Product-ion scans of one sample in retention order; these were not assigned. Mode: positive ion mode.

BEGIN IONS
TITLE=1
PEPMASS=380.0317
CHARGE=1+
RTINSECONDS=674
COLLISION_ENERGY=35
311.9682 100
END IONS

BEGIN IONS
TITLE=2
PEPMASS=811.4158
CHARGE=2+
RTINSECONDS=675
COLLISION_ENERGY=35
666.2023 10
666.9545 4
680.2493 48
680.9890 12
722.8168 9
727.7831 5
728.5895 4
736.4404 20
737.1750 100
788.5601 19
793.7067 10
794.4091 3
802.1232 4
994.6711 3
995.4125 4
1065.4711 6
1066.4163 8
1067.2268 4
1164.4714 9
1165.5081 21
1166.5731 4
1221.4950 4
1222.5754 9
END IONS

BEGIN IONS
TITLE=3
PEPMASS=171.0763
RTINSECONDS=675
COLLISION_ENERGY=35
71.0659 14
87.0866 6
99.0538 11
113.1109 9
114.9789 5
125.0603 13
130.1721 6
131.0730 4
135.1628 11
150.8402 15
153.0729 100
156.1806 5
159.0301 11
162.1639 16
END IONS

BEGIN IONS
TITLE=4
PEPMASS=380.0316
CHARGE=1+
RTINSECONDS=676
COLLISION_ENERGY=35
311.9361 100
END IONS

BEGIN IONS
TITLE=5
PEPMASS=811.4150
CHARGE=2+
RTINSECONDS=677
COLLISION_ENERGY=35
666.2188 14
666.9655 4
680.2301 52
680.9861 16
723.0341 18
727.8085 3
728.4813 6
736.7731 100
737.4695 36
788.4171 23
789.0593 8
793.6614 10
802.1501 4
995.4860 5
1065.4164 7
1066.4246 8
1164.4814 8
1165.5465 24
1166.5347 7
1221.7030 4
1222.5601 8
END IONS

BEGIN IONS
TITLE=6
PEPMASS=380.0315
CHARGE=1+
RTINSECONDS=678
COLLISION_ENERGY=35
311.9839 100
END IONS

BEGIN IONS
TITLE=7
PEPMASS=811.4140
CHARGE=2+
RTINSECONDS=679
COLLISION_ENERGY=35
666.4421 14
680.3752 49
681.4391 3
722.8004 9
723.5358 4
728.0571 4
736.9155 100
737.9720 8
788.3170 11
789.0815 5
793.7222 7
995.4128 3
1066.4742 7
1164.4888 6
1165.5205 18
1166.6700 6
1222.5402 7
END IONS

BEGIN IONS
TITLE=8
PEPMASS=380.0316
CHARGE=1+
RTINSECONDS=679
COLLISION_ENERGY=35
311.9279 100
END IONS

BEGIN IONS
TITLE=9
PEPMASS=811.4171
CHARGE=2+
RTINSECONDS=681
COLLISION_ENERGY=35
666.1991 11
680.3970 49
681.4277 4
722.8169 9
723.4882 5
728.0616 4
736.9464 100
737.9181 5
788.2818 14
788.9608 6
793.6584 9
802.0263 3
1065.4222 3
1066.4911 6
1164.4019 6
1165.5011 13
1166.5396 4
1222.5236 7
END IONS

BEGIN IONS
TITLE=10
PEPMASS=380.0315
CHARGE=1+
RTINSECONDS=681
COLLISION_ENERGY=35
311.9411 100
END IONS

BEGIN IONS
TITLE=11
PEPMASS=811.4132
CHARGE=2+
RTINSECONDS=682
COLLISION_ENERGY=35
666.4868 15
680.2346 51
680.9991 16
723.1926 13
727.7429 4
728.5412 6
736.7578 100
737.5040 39
788.5540 26
793.4667 7
794.1187 6
802.1177 5
995.4717 5
1065.4949 4
1066.5410 6
1164.5483 8
1165.5631 19
1166.5411 6
1221.4709 4
1222.4858 8
END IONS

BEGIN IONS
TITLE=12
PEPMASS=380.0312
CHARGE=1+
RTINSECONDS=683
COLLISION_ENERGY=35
311.8908 100
END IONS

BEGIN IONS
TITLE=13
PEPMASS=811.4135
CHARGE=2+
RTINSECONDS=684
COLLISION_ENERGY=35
666.2219 13
667.0290 5
680.2079 50
681.0164 14
722.7692 13
723.4667 4
728.0571 6
736.7374 100
737.5551 29
788.3511 17
789.0471 5
793.8550 11
802.0202 4
995.4422 3
1065.4946 5
1066.4595 7
1164.5011 9
1165.5697 20
1166.6335 6
1221.5880 5
1222.5051 8
1223.5063 3
END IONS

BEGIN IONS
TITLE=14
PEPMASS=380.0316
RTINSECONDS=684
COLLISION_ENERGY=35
311.9718 100
END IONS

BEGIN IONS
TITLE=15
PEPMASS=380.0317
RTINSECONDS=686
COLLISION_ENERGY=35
249.2008 3
311.9684 100
END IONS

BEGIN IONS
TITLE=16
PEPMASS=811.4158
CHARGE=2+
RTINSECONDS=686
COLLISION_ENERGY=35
665.8869 3
666.5211 13
680.4120 60
681.3769 3
722.9293 17
728.0565 5
736.4589 20
737.0717 100
737.8971 5
788.4250 17
789.0701 11
793.5544 9
995.5079 4
1065.5774 4
1066.4578 7
1164.5039 9
1165.5769 18
1166.5250 6
1221.5452 3
1222.5781 9
END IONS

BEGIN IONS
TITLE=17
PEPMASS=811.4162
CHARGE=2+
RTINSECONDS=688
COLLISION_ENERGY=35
308.3556 3
666.2182 10
666.9516 4
680.2271 49
680.9766 15
722.9146 13
727.8240 3
728.5547 3
736.7749 100
737.4526 26
788.5671 22
793.6866 13
802.1418 5
995.3582 4
1065.4602 4
1066.4612 8
1164.4821 8
1165.5035 16
1166.5121 6
1221.5657 3
1222.4574 9
1223.5066 3
END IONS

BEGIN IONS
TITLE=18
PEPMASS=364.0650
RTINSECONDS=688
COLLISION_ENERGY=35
135.1577 3
152.0717 100
END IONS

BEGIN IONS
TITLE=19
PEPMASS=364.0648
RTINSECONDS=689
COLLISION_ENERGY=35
135.1457 3
152.0854 100
END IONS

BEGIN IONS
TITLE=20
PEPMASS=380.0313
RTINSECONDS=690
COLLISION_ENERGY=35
311.8885 100
END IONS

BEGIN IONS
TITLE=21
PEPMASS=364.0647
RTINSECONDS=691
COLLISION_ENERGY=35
135.1295 3
152.0698 100
217.0691 4
END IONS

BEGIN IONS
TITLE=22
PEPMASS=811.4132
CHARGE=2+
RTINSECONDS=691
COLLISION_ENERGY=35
665.9658 3
666.6260 8
680.3942 42
722.4810 3
723.1296 11
727.7381 3
728.6829 4
736.9609 100
738.0284 4
788.5896 16
793.6268 9
802.0364 4
1065.3881 3
1066.4636 5
1164.4305 7
1165.5222 14
1166.5005 6
1222.5024 7
END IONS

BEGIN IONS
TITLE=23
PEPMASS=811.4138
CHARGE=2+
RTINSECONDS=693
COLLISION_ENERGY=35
666.1747 10
666.8574 4
679.8342 11
680.4741 55
681.3912 3
722.9729 13
728.2051 6
736.8500 100
737.5203 25
788.5430 26
789.5333 3
793.6638 11
995.4937 4
1065.4072 3
1066.4644 10
1067.5320 3
1164.6548 11
1165.5306 19
1166.5623 6
1221.5060 4
1222.5675 8
1223.6649 3
END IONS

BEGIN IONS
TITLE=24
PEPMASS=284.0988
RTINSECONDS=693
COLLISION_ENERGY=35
152.0618 100
END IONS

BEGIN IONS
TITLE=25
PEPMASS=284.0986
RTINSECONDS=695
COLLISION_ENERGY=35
152.0844 100
END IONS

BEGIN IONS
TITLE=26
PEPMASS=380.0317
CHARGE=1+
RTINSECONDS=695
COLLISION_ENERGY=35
251.0799 6
311.9496 100
END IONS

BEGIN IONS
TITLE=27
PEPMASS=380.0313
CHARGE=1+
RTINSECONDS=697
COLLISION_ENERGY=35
251.0916 5
311.9104 100
END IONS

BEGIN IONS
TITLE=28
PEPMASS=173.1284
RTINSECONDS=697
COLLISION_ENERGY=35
99.0845 4
113.1190 4
116.9466 26
124.8914 6
129.1232 27
132.0948 15
134.9052 3
147.1157 4
152.1067 10
155.0687 100
158.1810 7
164.0799 42
164.8095 29
END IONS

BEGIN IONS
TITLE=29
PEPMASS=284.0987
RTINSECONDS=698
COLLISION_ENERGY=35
152.0912 100
END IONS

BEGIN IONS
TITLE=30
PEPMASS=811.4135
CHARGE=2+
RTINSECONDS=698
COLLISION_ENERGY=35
666.2064 13
667.0356 5
680.2401 59
680.9829 17
722.9600 17
728.4225 5
736.7710 100
737.4903 37
788.4814 27
793.5556 11
794.5981 3
802.0153 5
994.3663 3
995.4072 4
1065.4419 5
1066.4520 10
1164.4384 11
1165.4944 21
1166.4338 5
1221.5181 5
1222.5724 8
END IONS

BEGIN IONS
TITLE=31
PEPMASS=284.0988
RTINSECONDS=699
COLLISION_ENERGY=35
152.0640 100
END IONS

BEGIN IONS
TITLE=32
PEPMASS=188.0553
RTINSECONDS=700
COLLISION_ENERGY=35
170.0700 100
END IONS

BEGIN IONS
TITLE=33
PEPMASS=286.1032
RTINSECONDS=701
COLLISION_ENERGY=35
124.0291 100
152.0959 11
153.1149 4
154.1011 4
242.1355 3
END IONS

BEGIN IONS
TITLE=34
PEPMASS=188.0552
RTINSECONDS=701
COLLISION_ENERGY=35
170.0662 100
END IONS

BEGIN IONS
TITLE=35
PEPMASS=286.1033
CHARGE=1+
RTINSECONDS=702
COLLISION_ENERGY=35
124.0348 100
152.1221 11
153.1196 8
154.1666 7
240.1764 7
242.0692 5
267.9608 6
276.9794 4
END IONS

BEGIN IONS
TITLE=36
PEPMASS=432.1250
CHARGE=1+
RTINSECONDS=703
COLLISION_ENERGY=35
142.1454 5
149.0206 28
157.1622 7
170.1271 7
183.8822 5
185.1287 8
188.0000 28
229.1644 3
241.2845 3
245.0627 16
252.0579 8
260.2885 6
269.1476 3
270.0861 24
289.1165 10
300.2491 29
311.7716 4
317.0728 100
342.1588 11
361.1405 8
362.8707 23
370.2201 6
371.8580 5
408.1246 3
414.2033 32
414.8630 9
END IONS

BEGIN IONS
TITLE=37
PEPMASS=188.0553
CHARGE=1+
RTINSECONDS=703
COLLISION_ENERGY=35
170.0450 100
END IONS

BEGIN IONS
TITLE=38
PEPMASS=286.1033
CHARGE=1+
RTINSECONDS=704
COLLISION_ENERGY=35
124.0042 100
152.0950 17
153.0422 7
154.1710 8
240.1602 25
242.0381 4
243.2101 3
268.1825 10
END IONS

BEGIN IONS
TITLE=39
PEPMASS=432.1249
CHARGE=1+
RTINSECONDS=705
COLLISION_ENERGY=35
132.0316 3
149.0986 16
158.9969 6
182.1634 3
188.0612 27
252.1796 3
254.2746 4
257.9586 5
267.1252 4
270.0616 32
299.1254 3
300.0582 31
310.9671 8
317.0768 100
324.1961 4
326.9960 4
342.2354 11
361.0114 14
363.0351 5
385.7472 3
387.9759 8
397.0571 5
414.1063 20
422.8037 6
END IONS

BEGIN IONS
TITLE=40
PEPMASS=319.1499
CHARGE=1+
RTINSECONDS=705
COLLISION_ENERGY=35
132.0861 100
188.1579 3
END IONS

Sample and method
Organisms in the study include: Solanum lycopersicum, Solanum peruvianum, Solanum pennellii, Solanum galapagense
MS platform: LTQ-FT (Thermo Fisher Scientific)
This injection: organism: Solanum pimpinellifolium; cultivar: LA1589; tissue: fruit
Data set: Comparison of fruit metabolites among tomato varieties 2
